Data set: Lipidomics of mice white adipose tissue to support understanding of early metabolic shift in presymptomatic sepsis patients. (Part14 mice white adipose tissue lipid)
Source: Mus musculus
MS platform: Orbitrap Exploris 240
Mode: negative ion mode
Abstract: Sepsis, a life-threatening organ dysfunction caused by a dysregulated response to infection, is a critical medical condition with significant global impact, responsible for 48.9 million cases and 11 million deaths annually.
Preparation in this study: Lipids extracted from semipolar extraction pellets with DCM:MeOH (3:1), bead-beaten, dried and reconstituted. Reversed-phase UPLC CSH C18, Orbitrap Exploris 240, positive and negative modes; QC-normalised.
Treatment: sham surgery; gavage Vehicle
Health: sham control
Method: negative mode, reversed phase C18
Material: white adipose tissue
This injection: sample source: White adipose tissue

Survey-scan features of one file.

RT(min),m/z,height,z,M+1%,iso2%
6.65,586.461,2.1e6,1,42,36
6.65,421.226,1.5e6,-,-,-
6.71,694.481,9.1e6,1,44,11
6.73,939.161,1.7e6,1,83,70
6.74,747.565,5.0e6,1,44,11
6.75,817.157,2.0e6,1,77,70
6.79,850.559,9.9e6,1,52,16
6.84,893.155,3.8e6,1,83,75
6.86,750.529,1.6e6,1,43,12
6.90,876.575,1.4e6,1,55,17
6.95,720.497,1.8e6,1,47,-
6.96,782.637,1.4e6,1,46,11
7.04,834.529,1.4e6,1,59,21
7.09,670.481,1.5e6,1,40,11
7.14,776.544,2.9e7,1,45,12
7.14,844.531,2.0e6,1,52,12
7.15,572.489,2.0e6,1,34,9
7.16,906.118,2.0e6,1,78,83
7.16,916.146,1.7e6,1,70,55
7.17,887.193,2.1e6,1,77,54
7.23,885.549,6.9e6,1,53,17
7.29,826.560,2.7e7,1,50,15
7.29,762.507,4.9e6,1,48,14
7.30,894.547,1.8e6,1,52,17
7.33,670.481,2.2e6,1,40,10
7.34,584.489,1.5e6,1,34,11
7.37,720.497,1.7e6,1,49,-
7.51,869.165,3.7e6,1,81,104
7.51,789.144,3.6e6,1,71,56
7.51,788.523,3.0e6,1,48,13
7.51,896.187,2.1e6,1,72,63
7.51,202.079,2.0e6,1,13,-
7.52,743.139,6.5e7,1,69,58
7.52,833.189,5.5e6,1,79,63
7.52,852.575,4.8e6,1,53,-
7.52,932.105,3.9e6,1,79,65
7.52,947.181,3.5e6,1,84,69
7.52,817.156,3.5e6,1,77,65
7.52,815.178,1.5e6,1,80,-
7.53,727.108,1.9e6,1,67,55
7.56,803.196,3.3e6,1,78,63
7.59,802.560,2.0e7,1,48,14
7.60,870.547,1.6e6,1,51,14
7.62,902.113,3.1e6,1,79,57
7.64,595.101,5.5e6,1,55,42
7.64,892.084,1.7e6,1,73,86
7.64,713.146,1.5e6,1,60,47
7.65,667.141,2.3e7,1,64,50
7.69,688.492,1.7e6,1,43,11
7.72,708.497,1.5e6,1,45,12
7.83,828.575,8.2e6,1,50,15
7.83,743.139,3.2e6,1,74,60
7.83,893.155,1.4e6,1,85,73
7.84,738.507,7.3e6,1,46,12
7.95,714.508,1.8e6,1,41,13
7.96,1040.122,6.1e6,-,-,-
7.96,1043.120,4.6e6,-,-,-
7.96,1032.091,4.4e6,1,70,59
7.96,1030.093,3.1e6,1,93,-
7.97,1045.117,1.6e6,-,-,-
8.01,1021.196,8.3e6,1,87,81
8.01,941.205,4.3e6,-,-,-
8.01,968.223,2.2e6,1,81,84
8.01,1019.221,1.8e6,1,93,-
8.03,951.234,8.1e7,1,91,82
8.03,239.060,1.9e7,-,-,-
8.03,223.028,1.1e7,-,-,-
8.03,297.047,3.1e6,-,-,-
8.03,241.056,2.1e6,-,-,-
8.03,870.547,1.4e6,1,55,16
8.04,313.078,3.1e7,1,21,14
8.04,802.560,2.0e7,1,49,12
8.04,943.204,5.2e6,1,66,39
8.04,942.206,4.1e6,-,-,-
8.04,387.097,4.0e6,1,29,20
8.04,240.059,2.7e6,1,8,9
8.04,760.549,1.5e6,1,47,14
8.04,977.230,1.5e6,1,84,-
8.05,202.079,2.8e6,1,11,-
8.05,461.116,2.2e6,1,43,24
8.05,224.027,1.6e6,1,10,-
8.07,1050.151,5.5e6,1,96,88
8.09,1042.120,6.9e6,-,-,-
8.09,1041.122,5.4e6,-,-,-
8.09,764.523,4.1e6,1,50,14
8.09,1044.118,3.1e6,-,-,-
8.13,797.604,6.0e6,1,48,13
8.13,815.178,2.5e6,1,78,70
8.14,789.144,6.6e6,1,70,54
8.16,743.139,8.4e7,1,73,59
8.16,947.181,2.3e6,1,88,64
8.16,792.142,1.9e6,1,48,18
8.17,833.189,9.9e6,1,78,66
8.17,869.165,2.8e6,1,79,95
8.17,932.105,2.2e6,1,77,71
8.18,714.508,2.4e6,1,42,12
8.20,790.560,5.5e6,1,44,13
8.20,828.575,3.2e6,1,52,15
8.20,810.565,1.4e6,1,54,14
8.21,567.088,2.7e6,1,47,34
8.22,521.082,1.6e6,1,47,32
8.25,722.513,1.6e6,1,45,14
8.26,667.141,3.8e6,1,66,49
8.28,746.512,1.4e7,1,46,12
8.37,893.155,1.6e6,1,84,82
8.44,740.523,2.6e6,1,48,13
8.48,666.492,1.2e7,1,41,8
8.48,588.476,8.7e6,1,38,33
8.48,615.495,6.4e6,1,36,9
8.48,677.364,3.5e6,1,38,68
8.49,598.505,1.6e7,1,41,9
8.49,552.499,4.0e6,1,35,10
8.49,687.393,2.2e6,1,46,39
8.50,713.341,1.4e6,1,31,85
8.66,714.508,2.3e6,1,42,11
8.80,672.497,6.0e6,1,42,10
8.93,1085.128,2.1e6,1,100,101
8.94,722.512,2.3e7,1,46,12
8.95,790.500,1.6e6,1,48,14
8.95,854.591,1.5e6,1,57,18
9.02,727.107,1.6e6,1,66,59
9.04,817.157,3.7e6,1,77,66
9.04,878.591,1.6e6,1,56,18
9.08,748.528,2.9e6,1,52,16
9.11,778.560,8.7e6,1,47,12
9.28,730.299,1.3e6,1,41,99
9.34,698.513,2.2e6,1,43,12
9.35,206.973,5.4e6,-,-,-
9.35,249.978,2.4e6,1,8,-
9.35,235.926,2.0e6,-,-,-
9.39,872.562,3.7e6,1,51,-
9.41,934.533,2.1e6,-,-,-
9.43,804.576,9.4e7,1,48,13
9.47,820.156,1.9e6,1,51,-
9.51,817.157,5.6e6,1,77,67
9.51,727.107,2.2e6,1,64,53
9.51,990.165,1.8e6,1,71,56
9.52,907.207,1.9e6,1,81,76
9.56,600.521,2.9e6,1,42,9
9.64,582.510,4.6e6,1,39,8
9.64,650.497,1.4e6,1,41,9
9.68,788.544,1.5e6,1,48,-
9.70,854.591,7.7e6,1,50,16
9.70,790.539,4.0e6,1,50,-
9.72,830.591,8.4e6,1,50,15
9.80,803.105,2.6e6,1,78,64
10.12,830.591,5.4e6,1,53,15
10.13,965.195,4.3e6,1,92,88
10.13,893.155,2.3e6,1,86,75
10.13,875.145,1.8e6,1,82,72
10.19,716.523,1.4e7,1,45,11
10.25,1025.162,3.2e6,1,98,96
10.41,743.139,4.8e6,-,-,-
10.42,1116.139,7.4e6,-,-,-
10.42,1114.140,6.3e6,1,90,-
10.42,1118.137,3.6e6,1,59,-
10.44,744.139,3.3e6,-,-,-
10.44,745.138,2.8e6,1,51,22
10.44,818.591,1.6e6,-,-,-
10.46,1015.224,3.6e6,-,-,-
10.46,1018.222,3.2e6,-,-,-
10.46,1093.240,1.6e6,1,101,-
10.46,240.059,1.5e6,1,9,-
10.46,834.526,1.4e6,1,50,15
10.47,766.539,1.6e7,1,49,13
10.47,1117.139,5.1e6,-,-,-
10.47,1124.169,4.6e6,1,107,96
10.47,1098.215,3.3e6,-,-,-
10.47,1031.248,3.2e6,-,-,-
10.47,202.079,2.2e6,1,12,-
10.48,1043.242,2.6e6,1,84,59
10.48,297.047,1.4e6,1,27,22
10.49,1025.252,5.1e7,1,99,94
10.49,313.078,1.2e7,1,22,14
10.49,239.060,1.1e7,-,-,-
10.49,1017.222,4.5e6,-,-,-
10.49,742.539,4.1e6,-,-,-
10.49,387.097,3.8e6,1,31,21
10.51,223.028,8.2e6,-,-,-
10.51,1016.225,3.6e6,-,-,-
10.51,1042.242,2.6e6,-,-,-
10.51,1019.221,2.1e6,1,53,-
10.52,1095.216,6.1e6,1,95,88
10.52,1106.110,5.7e6,1,77,62
10.52,1099.214,2.0e6,1,45,18
10.52,743.542,2.0e6,-,-,-
10.54,1104.112,3.8e6,1,99,-
10.56,1110.106,1.3e6,1,49,-
10.67,584.526,2.5e6,1,41,8
10.91,742.539,2.1e6,1,46,13
10.91,776.341,1.4e6,1,45,100
10.91,818.591,1.3e6,1,50,-
10.93,206.973,3.2e6,-,-,-
10.98,750.544,4.5e6,1,49,13
11.05,656.283,1.6e6,1,39,97
11.16,1025.161,1.5e6,1,100,96
11.36,732.314,2.1e6,-,-,-
11.36,734.312,2.1e6,1,41,33
11.37,743.138,1.7e6,1,70,56
11.68,700.528,8.9e6,1,43,10
11.90,750.544,1.9e6,1,46,13
12.07,1011.200,2.6e6,1,96,92
12.14,249.978,1.4e6,-,-,-
12.51,832.606,7.6e6,1,50,15
12.53,1054.155,1.9e6,1,81,98
12.54,1046.124,2.0e6,1,72,57
12.54,1035.230,1.6e6,1,90,77
12.54,1044.126,1.5e6,1,82,-
12.74,1011.200,4.2e6,1,90,88
12.74,965.194,3.1e6,1,95,87
13.05,1079.188,1.4e6,1,91,81
13.06,965.195,6.6e6,1,93,84
13.06,875.144,2.5e6,1,84,72
13.09,752.340,1.5e6,1,42,97
13.14,593.122,1.6e6,1,52,35
13.16,1180.126,5.0e6,-,-,-
13.16,1188.159,3.3e6,1,112,-
13.16,1191.158,3.0e6,-,-,-
13.16,1178.122,2.6e6,1,99,-
13.16,1193.155,1.4e6,1,52,-
13.17,1169.242,5.2e6,1,92,89
13.18,1099.271,1.1e8,1,102,98
13.18,239.060,3.4e7,-,-,-
13.18,223.028,2.8e7,-,-,-
13.18,313.078,1.4e7,1,19,11
13.18,1091.241,8.7e6,1,86,53
13.18,202.079,7.4e6,1,12,-
13.18,1089.242,6.7e6,1,104,-
13.18,387.097,5.9e6,1,34,19
13.18,241.056,3.4e6,-,-,-
13.18,225.025,3.0e6,-,-,-
13.18,1115.210,2.8e6,1,62,80
13.18,297.047,2.1e6,1,23,-
13.19,744.554,1.9e7,1,44,10
13.19,240.058,4.7e6,1,9,-
13.19,1071.167,4.4e6,1,107,99
13.19,224.027,4.2e6,1,11,-
13.19,1116.269,3.9e6,1,99,106
13.19,1181.126,3.6e6,1,83,-
13.19,1167.257,2.9e6,1,101,-
13.19,203.087,2.5e6,-,-,-
13.20,1198.189,2.7e6,1,97,109
13.20,812.541,2.5e6,1,45,13
13.21,965.194,2.1e7,1,95,84
13.21,875.144,8.4e6,1,82,71
13.21,1190.157,4.4e6,-,-,-
13.21,1192.156,2.6e6,-,-,-
13.21,803.105,1.5e6,1,74,63
13.22,1085.218,1.6e6,1,91,94
13.24,893.155,1.7e6,1,89,73
13.25,1011.200,5.3e6,1,97,89
13.25,1085.128,2.0e6,1,94,104
13.28,1162.218,2.0e6,1,97,70
13.28,1161.218,1.6e6,-,-,-
13.30,786.343,1.4e6,1,43,30
13.30,879.142,1.3e6,-,-,-
13.37,873.670,5.2e6,1,51,19
13.38,1139.154,1.6e6,1,90,92
13.38,726.625,1.3e6,1,52,-
13.40,1025.161,3.5e7,1,99,93
13.40,935.111,1.6e6,1,81,68
13.40,1230.205,1.3e6,1,98,63
13.41,778.575,2.1e6,1,55,15
13.42,1176.180,3.0e6,-,-,-
13.43,951.233,7.5e6,1,89,82
13.44,1011.200,1.5e7,1,90,84
13.44,995.259,1.6e6,1,83,68
13.45,684.314,1.7e6,1,44,93
13.48,1079.187,4.6e6,1,89,98
13.48,893.155,2.8e6,1,78,71
13.48,1003.170,2.5e6,1,68,47
13.48,1001.171,2.0e6,1,93,-
13.49,965.195,5.8e7,1,93,85
13.49,875.144,2.1e7,1,83,72
13.49,803.105,3.2e6,1,79,70
13.51,1177.177,3.2e6,1,70,-
13.51,654.568,2.7e6,1,46,10
13.51,710.330,1.7e6,1,51,97
13.51,760.346,1.5e6,1,46,102
13.51,722.555,1.4e6,1,47,-
13.53,951.233,5.4e7,1,89,77
13.53,680.583,5.7e6,1,46,-
13.53,815.178,4.6e6,-,-,-
13.53,670.554,4.3e6,-,-,-
13.53,816.178,3.9e6,1,79,35
13.53,905.228,3.4e6,-,-,-
13.53,906.228,3.4e6,1,88,53
13.53,1175.178,3.2e6,-,-,-
13.53,671.558,3.0e6,1,69,24
13.53,748.570,3.0e6,1,44,14
13.53,593.122,2.4e6,1,44,44
13.53,1019.220,2.3e6,1,79,82
13.53,697.573,2.3e6,1,46,-
13.53,743.139,2.3e6,1,60,59
13.53,644.539,2.0e6,1,36,36
13.54,206.973,2.3e6,-,-,-
13.55,728.559,6.5e6,1,41,11
13.56,1120.142,2.1e6,1,86,67
13.56,1128.173,1.5e6,1,103,98
13.56,1109.249,1.4e6,1,80,81
13.57,1080.188,1.8e6,-,-,-
13.57,708.610,1.6e6,1,35,-
13.58,1011.200,7.8e6,1,93,90
13.59,925.662,2.2e6,1,63,20
13.60,857.674,1.4e7,1,48,15
13.60,202.079,6.3e6,1,10,-
13.60,1243.266,4.9e6,1,89,88
13.60,203.087,2.0e6,-,-,-
13.61,1173.290,1.0e8,1,112,-
13.61,223.028,3.5e7,-,-,-
13.61,239.060,3.3e7,-,-,-
13.61,313.078,1.6e7,1,21,16
13.61,1165.260,7.1e6,1,75,55
13.61,1164.263,5.4e6,-,-,-
13.61,1163.263,4.5e6,-,-,-
13.61,240.059,4.5e6,1,8,-
13.61,224.027,4.4e6,1,10,-
13.61,1190.280,3.8e6,1,107,-
13.61,1241.277,3.6e6,1,91,-
13.61,297.047,3.6e6,1,17,17
13.61,225.025,3.5e6,-,-,-
13.61,241.056,3.1e6,-,-,-
13.61,387.097,2.4e6,1,30,16
13.62,706.599,8.3e6,1,47,-
13.62,831.659,4.6e6,1,50,16
13.62,696.570,1.7e6,1,61,39
13.62,1179.178,1.6e6,1,50,25
13.63,815.178,5.6e6,1,80,65
13.63,1264.177,3.9e6,1,74,48
13.63,743.139,3.8e6,-,-,-
13.63,1262.178,3.0e6,1,102,-
13.63,744.139,2.9e6,1,73,38
13.63,1272.207,2.5e6,1,112,-
13.63,834.622,1.6e6,1,62,-
13.64,1115.211,9.9e6,1,103,106
13.64,1254.147,2.2e6,1,82,84
13.68,844.651,1.9e6,1,60,19
13.68,206.973,1.6e6,-,-,-
13.68,1159.237,1.3e6,1,111,-
13.76,815.178,1.3e7,1,80,66
13.76,593.122,7.8e6,1,55,37
13.76,905.228,7.5e6,1,89,76
13.76,1025.161,4.3e6,1,92,96
13.76,743.139,3.0e6,1,64,51
13.76,639.128,2.6e6,-,-,-
13.76,640.128,1.8e6,1,60,26
13.76,1019.220,1.7e6,1,98,92
13.76,1029.159,1.3e6,1,66,23
13.78,1217.134,2.3e6,1,115,-
13.79,682.599,1.4e6,1,54,-
13.81,710.630,2.2e6,1,50,15
13.82,854.672,2.3e6,1,53,16
13.83,694.599,1.3e7,1,45,12
13.83,762.586,6.5e6,1,51,13
13.83,684.570,6.4e6,1,53,37
13.83,711.589,3.6e6,1,48,13
13.83,648.592,1.3e6,1,45,-
13.84,965.194,6.4e6,1,92,84
13.84,1055.244,2.9e6,1,89,84
13.84,1235.145,2.5e6,1,110,-
13.84,875.144,2.0e6,1,79,76
13.84,668.583,1.4e6,1,43,-
13.87,708.614,3.1e6,1,50,-
13.87,698.585,1.3e6,1,64,38
13.89,690.604,1.3e6,1,45,12
13.92,720.614,2.6e6,1,49,16
13.92,1340.193,1.8e6,1,67,39
13.93,1247.309,6.7e7,1,114,-
13.93,313.078,1.3e7,1,21,14
13.93,239.060,1.3e7,-,-,-
13.93,743.139,7.9e6,1,75,58
13.93,1239.279,6.5e6,1,79,57
13.93,965.195,5.7e6,1,92,85
13.93,1055.245,4.9e6,1,103,99
13.93,1237.280,4.5e6,1,108,-
13.93,202.079,4.4e6,1,11,-
13.93,1315.295,2.1e6,1,117,-
13.93,1326.170,1.9e6,1,111,-
13.93,875.145,1.7e6,1,79,66
13.93,240.059,1.7e6,-,-,-
13.93,203.087,1.5e6,-,-,-
13.93,241.056,1.3e6,-,-,-
13.94,223.028,1.9e7,-,-,-
13.94,1115.211,9.8e6,1,96,95
13.94,1026.162,4.6e6,1,90,61
13.94,1025.161,4.4e6,-,-,-
13.94,1317.284,4.1e6,1,87,85
13.94,297.047,3.1e6,1,17,13
13.94,1264.297,3.1e6,1,122,110
13.94,1328.167,3.0e6,1,95,80
13.94,224.027,2.6e6,1,9,-
13.94,845.675,2.4e6,1,59,16
13.94,225.025,2.2e6,-,-,-
13.94,567.088,2.0e6,1,45,26
13.94,387.097,1.8e6,1,25,18
13.94,1346.227,1.5e6,1,96,102
13.95,1336.197,1.8e6,1,125,-
14.02,1055.245,7.0e6,1,103,97
14.02,1085.128,3.0e6,1,101,104
14.02,461.116,2.5e6,1,41,24
